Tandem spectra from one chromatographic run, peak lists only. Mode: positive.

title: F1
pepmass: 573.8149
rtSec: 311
mz_values: [474.744, 171.150, 475.246, 217.135, 426.217, 199.145, 227.103, 342.181, 120.082, 245.128, 455.264, 426.719, 199.109, 344.182]
intensity_values: [100, 84, 63, 44, 39, 26, 25, 25, 25, 23, 23, 21, 19, 18]

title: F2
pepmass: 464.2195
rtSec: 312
mz_values: [407.676, 408.176, 136.076, 110.073, 358.145, 464.216, 358.653, 183.149, 211.144, 326.099, 86.097, 209.165, 394.186, 409.669]
intensity_values: [100, 52, 36, 20, 19, 18, 17, 17, 16, 16, 15, 15, 14, 14]

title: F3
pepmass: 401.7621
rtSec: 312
mz_values: [251.149, 110.072, 166.061, 229.153, 223.155, 234.123, 364.232, 376.196, 178.134, 252.153, 261.134, 86.098, 183.149, 279.144]
intensity_values: [100, 56, 51, 40, 36, 33, 29, 20, 20, 19, 15, 13, 13, 12]

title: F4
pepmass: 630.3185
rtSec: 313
mz_values: [229.155, 230.155, 243.131, 217.133, 253.117, 227.102, 183.150, 226.151, 209.092, 129.101, 213.125, 271.128, 199.109, 155.083]
intensity_values: [100, 18, 17, 16, 15, 13, 13, 11, 11, 11, 11, 10, 10, 10]

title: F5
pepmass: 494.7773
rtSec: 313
mz_values: [229.154, 136.078, 171.150, 155.081, 116.071, 183.148, 217.134, 245.129, 383.226, 127.087, 230.161, 211.144, 199.144, 120.079]
intensity_values: [100, 55, 51, 50, 40, 40, 36, 35, 35, 29, 23, 22, 21, 20]

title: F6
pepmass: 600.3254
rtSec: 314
mz_values: [329.181, 337.222, 183.149, 235.143, 136.076, 217.134, 155.081, 365.218, 212.102, 232.127, 245.130, 263.136, 455.269, 312.156]
intensity_values: [100, 87, 81, 79, 76, 74, 69, 66, 62, 49, 44, 42, 37, 35]

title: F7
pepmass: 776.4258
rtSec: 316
mz_values: [245.113, 583.323, 230.113, 197.129, 296.196, 331.157, 725.417, 584.327, 707.401, 626.351, 726.413, 342.180, 246.116, 455.265]
intensity_values: [100, 24, 23, 21, 14, 12, 12, 11, 11, 11, 11, 10, 10, 10]

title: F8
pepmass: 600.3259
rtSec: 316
mz_values: [337.221, 171.112, 217.131, 245.127, 583.325, 229.153, 199.106, 155.082, 455.262, 143.119, 136.076, 329.180, 235.146, 584.323]
intensity_values: [100, 79, 69, 54, 50, 48, 46, 44, 44, 42, 41, 39, 39, 38]

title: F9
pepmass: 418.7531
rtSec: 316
mz_values: [110.072, 223.155, 251.150, 183.148, 120.081, 211.143, 178.133, 229.162, 252.154, 207.113, 224.162, 282.122, 151.123, 393.286]
intensity_values: [100, 80, 57, 47, 38, 34, 33, 17, 14, 13, 12, 11, 10, 10]

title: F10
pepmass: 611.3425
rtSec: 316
mz_values: [245.113, 197.128, 296.196, 169.134, 342.180, 583.323, 120.082, 455.265, 395.263, 212.103, 427.267, 217.135, 492.315, 198.131]
intensity_values: [100, 35, 33, 22, 19, 15, 15, 15, 14, 14, 14, 12, 11, 10]

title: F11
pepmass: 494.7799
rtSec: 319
mz_values: [136.076, 155.082, 183.150, 245.128, 229.153, 235.144, 217.134, 110.072, 399.199, 337.226, 482.299, 127.087, 251.150, 218.137]
intensity_values: [100, 69, 55, 49, 43, 40, 37, 34, 33, 21, 17, 16, 16, 16]

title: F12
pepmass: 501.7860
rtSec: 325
mz_values: [229.153, 211.144, 183.148, 217.136, 136.077, 251.151, 227.102, 461.284, 199.073, 110.072, 120.083, 245.128, 223.154, 342.178]
intensity_values: [100, 39, 32, 30, 30, 28, 26, 24, 22, 21, 21, 21, 21, 20]

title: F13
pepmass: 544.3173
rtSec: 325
mz_values: [229.154, 127.087, 155.083, 116.071, 173.129, 201.123, 217.135, 183.148, 120.079, 383.228, 251.150, 300.189, 348.199, 110.073]
intensity_values: [100, 72, 69, 58, 54, 49, 49, 41, 40, 40, 39, 38, 37, 32]

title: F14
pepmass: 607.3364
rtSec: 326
mz_values: [212.099, 337.218, 343.194, 245.127, 136.076, 217.133, 183.150, 365.215, 155.083, 235.145, 229.115, 344.186, 229.153, 428.208]
intensity_values: [100, 96, 88, 83, 82, 79, 66, 64, 63, 55, 50, 43, 42, 38]

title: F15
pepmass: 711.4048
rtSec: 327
mz_values: [344.181, 227.103, 199.108, 583.321, 397.243, 298.174, 496.311, 229.117, 345.184, 455.264, 342.180, 478.301, 584.324, 296.195]
intensity_values: [100, 64, 51, 41, 38, 37, 33, 28, 21, 20, 16, 13, 13, 13]

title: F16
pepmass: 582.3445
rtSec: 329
mz_values: [229.154, 136.076, 244.130, 461.284, 183.149, 211.142, 251.149, 110.073, 348.200, 360.190, 223.157, 235.143, 212.151, 392.228]
intensity_values: [100, 70, 49, 40, 38, 34, 29, 26, 22, 21, 21, 20, 20, 19]

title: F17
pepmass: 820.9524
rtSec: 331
mz_values: [360.191, 707.888, 263.138, 200.140, 707.389, 229.156, 244.125, 708.901, 708.395, 183.149, 201.142, 794.421, 361.192, 245.114]
intensity_values: [100, 42, 40, 40, 30, 26, 19, 13, 11, 10, 10, 10, 10, 9]

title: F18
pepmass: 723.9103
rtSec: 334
mz_values: [217.134, 229.154, 235.143, 263.139, 245.127, 136.077, 502.278, 615.358, 471.297, 251.149, 183.151, 211.143, 116.071, 365.213]
intensity_values: [100, 75, 67, 59, 56, 55, 43, 40, 36, 30, 29, 25, 23, 23]

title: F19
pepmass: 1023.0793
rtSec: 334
mz_values: [360.191, 263.138, 361.195, 453.241, 653.362, 296.196, 654.357, 340.162, 460.257, 540.283, 126.055, 341.161, 264.137, 203.107]
intensity_values: [100, 30, 23, 12, 10, 9, 9, 6, 5, 5, 5, 5, 5, 4]

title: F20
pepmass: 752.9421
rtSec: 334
mz_values: [360.190, 263.139, 361.193, 751.422, 155.080, 215.139, 166.087, 455.266, 459.256, 183.148, 229.152, 311.198, 537.310, 638.349]
intensity_values: [100, 64, 36, 13, 13, 12, 11, 10, 10, 10, 10, 9, 9, 9]

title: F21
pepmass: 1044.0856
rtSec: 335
mz_values: [245.112, 827.429, 583.321, 828.433, 246.117, 455.265, 472.291, 584.325, 342.180, 1032.604, 355.159, 356.145, 829.436, 209.094]
intensity_values: [100, 32, 26, 17, 14, 9, 8, 8, 8, 7, 6, 5, 5, 5]

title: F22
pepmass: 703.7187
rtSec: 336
mz_values: [245.113, 200.139, 197.129, 308.192, 644.008, 638.347, 86.100, 583.322, 409.243, 455.262, 183.111, 211.143, 425.200, 169.135]
intensity_values: [100, 66, 36, 29, 28, 18, 16, 16, 16, 16, 15, 15, 15, 15]

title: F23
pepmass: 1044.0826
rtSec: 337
mz_values: [245.113, 827.427, 583.321, 828.433, 246.114, 355.161, 455.264, 342.180, 373.170, 584.327, 865.479, 638.348, 1032.607, 1034.611]
intensity_values: [100, 34, 24, 17, 14, 12, 11, 10, 9, 9, 7, 6, 6, 6]

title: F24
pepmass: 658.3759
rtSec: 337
mz_values: [245.115, 455.268, 217.132, 583.324, 342.180, 227.102, 218.136, 344.184, 148.060, 337.221, 195.113, 209.090, 584.323, 211.143]
intensity_values: [100, 43, 29, 24, 23, 22, 20, 20, 18, 18, 18, 18, 17, 17]

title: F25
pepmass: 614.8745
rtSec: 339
mz_values: [229.154, 183.146, 263.137, 171.150, 252.148, 479.234, 592.316, 136.076, 342.183, 230.109, 308.198, 217.135, 197.127, 451.253]
intensity_values: [100, 49, 39, 35, 31, 31, 23, 22, 18, 17, 17, 16, 16, 15]

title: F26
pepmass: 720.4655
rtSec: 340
mz_values: [244.129, 281.222, 253.228, 477.341, 378.273, 478.341, 147.077, 282.226, 183.149, 440.249, 140.145, 116.075, 245.129, 246.132]
intensity_values: [100, 42, 33, 14, 13, 13, 13, 11, 10, 10, 10, 8, 8, 8]

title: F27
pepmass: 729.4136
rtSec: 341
mz_values: [200.139, 344.180, 583.323, 455.264, 227.103, 199.106, 638.348, 155.119, 342.180, 229.117, 584.325, 120.082, 245.126, 228.135]
intensity_values: [100, 92, 62, 48, 48, 39, 30, 29, 28, 28, 26, 25, 24, 23]

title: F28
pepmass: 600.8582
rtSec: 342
mz_values: [229.154, 155.083, 383.228, 110.072, 230.158, 286.175, 127.086, 348.196, 116.071, 183.149, 279.148, 284.143, 411.222, 211.143]
intensity_values: [100, 36, 29, 25, 25, 21, 19, 16, 14, 13, 13, 13, 13, 12]

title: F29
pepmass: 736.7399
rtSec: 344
mz_values: [200.139, 227.101, 228.133, 638.345, 344.182, 155.117, 199.107, 342.182, 474.741, 308.193, 583.319, 455.266, 195.111, 475.238]
intensity_values: [100, 42, 39, 36, 35, 31, 28, 24, 23, 22, 22, 20, 19, 19]

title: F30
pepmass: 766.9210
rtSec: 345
mz_values: [409.209, 169.134, 583.321, 381.211, 344.180, 508.274, 310.138, 227.102, 455.267, 486.265, 199.107, 584.330, 229.155, 410.210]
intensity_values: [100, 74, 67, 57, 56, 53, 45, 39, 37, 30, 30, 28, 28, 26]

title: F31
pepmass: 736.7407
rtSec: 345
mz_values: [200.139, 344.179, 227.101, 474.737, 244.129, 229.157, 342.178, 199.108, 247.131, 583.326, 169.135, 409.250, 211.144, 639.350]
intensity_values: [100, 72, 68, 54, 49, 38, 36, 34, 33, 33, 33, 31, 31, 31]

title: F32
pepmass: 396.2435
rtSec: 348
mz_values: [212.118, 195.090, 229.154, 325.198, 185.105, 353.202, 213.121, 240.113, 326.211, 280.181, 86.099, 218.132, 278.110, 312.105]
intensity_values: [100, 43, 41, 34, 31, 29, 29, 20, 16, 15, 13, 12, 12, 12]

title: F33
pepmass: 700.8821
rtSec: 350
mz_values: [229.155, 383.227, 155.082, 127.086, 245.124, 211.143, 233.126, 183.149, 286.176, 217.131, 230.159, 337.220, 611.349, 627.340]
intensity_values: [100, 64, 50, 38, 34, 33, 33, 32, 30, 29, 25, 24, 22, 21]

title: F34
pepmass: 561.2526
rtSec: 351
mz_values: [204.138, 303.206, 525.260, 229.154, 394.191, 525.762, 441.210, 561.247, 140.145, 205.138, 441.711, 136.075, 272.133, 120.056]
intensity_values: [100, 99, 65, 53, 46, 41, 39, 37, 31, 29, 27, 25, 21, 20]

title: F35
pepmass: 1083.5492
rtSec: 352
mz_values: [1083.552, 365.214, 337.223, 577.306, 429.212, 719.339, 312.157, 1055.545, 720.330, 839.433, 1056.574, 475.226, 772.405, 187.111]
intensity_values: [100, 27, 17, 13, 13, 12, 11, 11, 11, 11, 10, 10, 10, 9]

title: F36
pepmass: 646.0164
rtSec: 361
mz_values: [644.010, 532.303, 646.020, 263.136, 167.119, 301.120, 311.136, 602.331, 413.195, 197.063, 267.115, 357.675, 433.187, 456.369]
intensity_values: [100, 15, 13, 12, 12, 12, 12, 12, 12, 12, 11, 11, 11, 10]

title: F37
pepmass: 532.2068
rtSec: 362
mz_values: [199.074, 171.046, 256.095, 182.055, 200.080, 229.154, 181.064, 172.048, 257.104, 80.951, 258.099, 198.886, 230.155, 392.150]
intensity_values: [100, 43, 30, 18, 15, 14, 14, 13, 11, 10, 9, 9, 9, 9]

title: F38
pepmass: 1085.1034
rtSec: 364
mz_values: [344.179, 583.323, 927.490, 1032.608, 638.348, 229.114, 345.186, 227.103, 84.052, 199.106, 926.499, 1033.637, 1083.549, 346.183]
intensity_values: [100, 34, 27, 22, 21, 19, 19, 17, 16, 15, 15, 14, 14, 13]

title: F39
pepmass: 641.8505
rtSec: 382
mz_values: [342.185, 602.023, 590.994, 120.080, 455.270, 101.073, 522.797, 199.111, 218.131, 533.313, 359.208, 441.084, 611.839, 427.266]
intensity_values: [100, 100, 54, 52, 50, 49, 45, 43, 40, 40, 39, 37, 37, 36]

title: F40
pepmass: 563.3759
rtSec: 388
mz_values: [563.375, 438.454, 354.940, 228.110, 485.800, 217.134, 203.103, 250.963, 425.214, 526.974, 185.090, 291.030, 287.143, 507.227]
intensity_values: [100, 5, 5, 5, 4, 4, 4, 4, 4, 4, 4, 4, 4, 4]

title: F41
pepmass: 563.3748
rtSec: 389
mz_values: [563.375, 117.090, 425.021, 359.213, 82.944, 220.944, 395.073, 218.974, 330.230, 376.181, 144.075, 170.119, 245.125, 232.979]
intensity_values: [100, 5, 3, 3, 3, 3, 3, 2, 2, 2, 2, 2, 2, 2]

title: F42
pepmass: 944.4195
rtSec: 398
mz_values: [229.154, 199.075, 530.296, 230.160, 473.276, 256.096, 557.235, 217.132, 200.080, 410.169, 155.081, 415.131, 529.242, 785.380]
intensity_values: [100, 61, 33, 27, 22, 22, 21, 18, 16, 15, 14, 14, 13, 13]

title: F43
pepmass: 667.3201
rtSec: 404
mz_values: [264.111, 292.106, 293.111, 265.112, 622.034, 541.270, 266.118, 229.152, 238.856, 126.111, 413.969, 539.999, 226.959, 268.899]
intensity_values: [100, 90, 37, 33, 26, 15, 15, 14, 14, 14, 14, 14, 13, 13]

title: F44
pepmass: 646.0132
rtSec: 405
mz_values: [644.006, 644.080, 439.028, 389.714, 530.951, 530.992, 294.933, 146.103, 86.091, 357.067, 646.005, 234.870, 389.251, 406.747]
intensity_values: [100, 21, 13, 12, 12, 12, 12, 12, 11, 11, 11, 10, 10, 10]

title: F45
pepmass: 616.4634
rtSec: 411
mz_values: [540.003, 477.998, 117.089, 369.257, 500.829, 388.902, 135.095, 326.189, 424.915, 321.000, 213.148, 287.184, 421.133, 315.052]
intensity_values: [100, 97, 90, 84, 82, 73, 72, 70, 69, 67, 64, 64, 64, 63]

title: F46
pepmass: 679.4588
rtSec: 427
mz_values: [679.458, 382.667, 99.907, 301.089, 618.994, 163.059, 649.131, 107.966, 312.112, 230.199, 439.065, 550.024, 350.888, 213.000]
intensity_values: [100, 6, 6, 6, 6, 6, 5, 5, 5, 5, 5, 5, 5, 5]

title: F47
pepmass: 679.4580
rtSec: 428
mz_values: [679.458, 149.056, 649.967, 256.829, 289.861, 349.211, 537.001, 279.896, 187.142, 453.131, 474.241, 118.963, 677.954, 371.139]
intensity_values: [100, 6, 6, 5, 5, 5, 5, 5, 5, 5, 5, 5, 5, 4]

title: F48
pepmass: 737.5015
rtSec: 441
mz_values: [737.502, 133.974, 118.099, 396.007, 437.192, 120.992, 207.120, 481.398, 649.137, 311.025, 294.223, 684.383, 500.523, 504.984]
intensity_values: [100, 5, 4, 4, 4, 4, 4, 4, 4, 4, 4, 4, 3, 3]

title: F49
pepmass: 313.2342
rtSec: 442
mz_values: [313.236, 247.120, 135.056, 246.109, 219.902, 184.114, 172.030, 227.022, 149.062, 240.925, 80.956, 81.067, 271.120, 127.039]
intensity_values: [100, 12, 11, 10, 10, 10, 10, 9, 9, 8, 8, 8, 8, 8]

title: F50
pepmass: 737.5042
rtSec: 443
mz_values: [737.502, 282.881, 459.036, 457.751, 116.079, 200.961, 447.789, 201.026, 97.991, 270.927, 698.238, 269.221, 340.877, 603.044]
intensity_values: [100, 6, 6, 6, 5, 5, 5, 5, 5, 5, 5, 5, 5, 5]

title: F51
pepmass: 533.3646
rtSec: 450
mz_values: [533.365, 242.285, 371.164, 99.120, 161.969, 268.997, 270.002, 167.982, 229.146, 95.083, 158.096, 119.017, 451.968, 176.066]
intensity_values: [100, 18, 10, 8, 7, 7, 7, 7, 7, 6, 6, 6, 6, 6]

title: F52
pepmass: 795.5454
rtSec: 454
mz_values: [795.543, 278.067, 279.072, 428.162, 175.131, 617.062, 754.772, 748.994, 209.116, 600.294, 735.099, 423.159, 154.975, 602.083]
intensity_values: [100, 9, 9, 8, 8, 8, 8, 7, 7, 7, 7, 7, 6, 6]

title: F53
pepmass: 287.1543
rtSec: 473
mz_values: [180.083, 181.084, 198.112, 287.152, 206.131, 182.085, 183.111, 228.230, 110.071, 82.063, 168.077, 247.195, 178.066, 285.146]
intensity_values: [100, 20, 14, 7, 6, 6, 6, 6, 6, 6, 5, 5, 5, 5]

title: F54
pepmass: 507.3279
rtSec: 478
mz_values: [507.327, 505.338, 466.923, 498.936, 155.069, 83.008, 232.078, 341.200, 429.208, 101.069, 186.908, 503.154, 421.467, 162.047]
intensity_values: [100, 11, 7, 7, 7, 6, 6, 6, 6, 6, 6, 6, 6, 5]

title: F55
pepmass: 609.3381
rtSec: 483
mz_values: [609.339, 606.420, 198.917, 52.007, 199.100, 347.019, 552.479, 568.224, 179.129, 127.033, 598.829, 568.513, 361.695, 514.941]
intensity_values: [100, 2, 2, 1, 1, 1, 1, 1, 1, 1, 1, 1, 1, 1]

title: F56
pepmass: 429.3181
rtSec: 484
mz_values: [429.317, 176.067, 165.917, 167.007, 371.296, 320.100, 204.908, 118.969, 181.178, 265.124, 389.161, 377.072, 46.989, 411.294]
intensity_values: [100, 12, 7, 6, 6, 6, 6, 6, 6, 6, 6, 5, 5, 5]

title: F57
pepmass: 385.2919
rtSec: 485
mz_values: [385.292, 341.192, 109.107, 171.116, 226.995, 163.120, 319.318, 295.288, 350.304, 241.147, 172.033, 260.118, 318.207, 258.115]
intensity_values: [100, 15, 12, 10, 9, 9, 8, 8, 8, 7, 7, 7, 7, 7]

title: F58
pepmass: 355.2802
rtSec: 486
mz_values: [355.280, 174.067, 99.067, 97.051, 176.069, 204.024, 221.227, 323.091, 196.090, 271.244, 124.044, 231.150, 120.948, 214.110]
intensity_values: [100, 11, 10, 9, 9, 9, 9, 9, 9, 9, 9, 9, 8, 8]

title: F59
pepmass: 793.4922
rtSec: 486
mz_values: [793.488, 591.356, 176.061, 177.112, 175.134, 645.000, 281.849, 427.792, 256.820, 496.204, 178.100, 607.579, 686.438, 249.865]
intensity_values: [100, 12, 12, 10, 9, 9, 8, 8, 8, 8, 8, 7, 7, 7]

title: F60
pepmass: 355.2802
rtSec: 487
mz_values: [355.280, 230.143, 97.045, 248.939, 179.073, 135.930, 231.110, 311.312, 182.967, 258.188, 152.081, 141.051, 216.937, 117.072]
intensity_values: [100, 19, 16, 11, 9, 9, 9, 9, 9, 9, 8, 7, 7, 7]

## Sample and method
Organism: Staphylococcus aureus
MS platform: maxis
Preparation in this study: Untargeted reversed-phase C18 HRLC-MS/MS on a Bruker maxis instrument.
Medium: CA-MHB
Title: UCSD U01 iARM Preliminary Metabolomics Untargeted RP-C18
